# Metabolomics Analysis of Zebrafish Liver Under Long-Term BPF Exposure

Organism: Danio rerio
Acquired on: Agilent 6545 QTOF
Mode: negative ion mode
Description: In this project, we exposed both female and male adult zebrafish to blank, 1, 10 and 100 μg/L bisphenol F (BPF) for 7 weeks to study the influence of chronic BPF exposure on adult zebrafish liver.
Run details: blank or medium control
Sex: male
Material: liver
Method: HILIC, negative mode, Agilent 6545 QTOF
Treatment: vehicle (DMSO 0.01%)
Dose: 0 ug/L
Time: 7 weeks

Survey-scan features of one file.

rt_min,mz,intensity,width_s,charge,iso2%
0.61,279.9,3.6e2,8,-,-
0.61,240.9,3.5e2,4,-,-
0.62,101.0,3.1e2,11,-,-
0.67,93.0,2.7e2,12,-,-
0.72,136.0,3.6e2,21,-,-
0.74,335.9,3.8e2,11,-,-
0.74,101.1,3.7e2,17,-,-
0.74,414.9,3.3e2,10,-,-
0.74,339.2,2.8e2,13,-,-
0.76,485.1,4.1e2,14,-,-
0.76,343.1,4.0e2,14,-,-
0.76,411.1,2.7e2,9,-,-
0.79,474.8,2.8e2,12,-,-
0.82,210.9,3.8e2,14,-,-
0.82,499.1,3.1e2,13,-,-
0.87,238.1,2.9e2,21,-,-
0.91,239.1,2.6e2,14,-,-
0.94,483.3,4.1e2,5,-,-
0.94,849.6,2.9e2,4,-,-
0.96,416.3,4.0e2,6,-,-
0.96,381.3,3.0e2,4,-,-
0.97,927.5,4.1e2,4,-,-
0.97,143.1,4.0e2,4,-,-
0.99,305.2,3.9e2,4,-,-
1.01,899.6,3.0e2,5,-,-
1.02,897.5,3.6e2,6,-,-
1.02,822.5,3.1e2,7,-,-
1.04,236.1,3.2e2,7,-,-
1.07,91.0,3.9e2,7,-,-
1.07,896.5,3.1e2,5,-,-
1.07,856.6,3.0e2,6,-,-
1.09,906.5,3.5e2,9,-,-
1.11,93.0,2.6e2,9,-,-
1.12,165.0,3.4e2,4,-,-
1.17,801.6,3.4e2,6,-,-
1.17,545.3,2.6e2,5,-,-
1.30,171.0,3.6e2,5,-,-
1.32,173.0,4.0e2,9,-,-
1.34,140.1,4.2e2,9,-,-
1.35,346.9,3.4e2,10,-,-
